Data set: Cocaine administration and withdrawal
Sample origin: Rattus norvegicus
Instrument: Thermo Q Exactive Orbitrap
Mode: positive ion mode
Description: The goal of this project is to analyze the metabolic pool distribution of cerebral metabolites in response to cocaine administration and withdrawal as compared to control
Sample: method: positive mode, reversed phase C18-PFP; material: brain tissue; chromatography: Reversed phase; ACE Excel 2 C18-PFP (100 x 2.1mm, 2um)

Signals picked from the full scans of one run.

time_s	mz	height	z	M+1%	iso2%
360	715.7	3.4e4	-	-	-
360	982.9	3.3e4	-	-	-
360	649.1	3.2e4	-	-	-
360	491.3	3.1e4	-	-	-
360	722.8	3.0e4	-	-	-
360	695.5	1.0e5	-	-	-
360	496.1	9.3e4	-	-	-
360	742.2	9.1e4	1	53	-
360	786.8	6.5e4	1	64	-
360	785.8	6.4e4	-	-	-
360	665.8	6.2e4	-	-	-
360	681.2	6.1e4	-	-	-
360	533.3	5.9e4	-	-	-
360	793.3	5.8e4	-	-	-
360	710.5	5.7e4	-	-	-
360	534.8	5.7e4	-	-	-
360	613.4	4.9e4	-	-	-
360	738.4	4.8e4	-	-	-
360	771.6	4.7e4	-	-	-
360	701.3	4.7e4	-	-	-
360	986.7	4.6e4	-	-	-
360	907.7	4.3e4	-	-	-
360	537.6	4.1e4	-	-	-
360	744.6	4.1e4	-	-	-
360	697.8	4.1e4	1	62	-
360	757.6	4.1e4	-	-	-
360	673.7	4.1e4	-	-	-
360	489.5	4.0e4	-	-	-
360	739.6	3.8e4	-	-	-
360	439.1	3.7e4	-	-	-
360	511.3	3.5e4	-	-	-
360	956.6	3.4e4	1	79	-
360	703.2	3.4e4	-	-	-
360	878.0	3.2e4	-	-	-
360	770.4	3.2e4	-	-	-
360	629.1	3.1e4	-	-	-
360	918.1	3.1e4	-	-	-
360	422.4	3.1e4	-	-	-
360	723.2	3.1e4	-	-	-
360	268.5	1.1e5	-	-	-
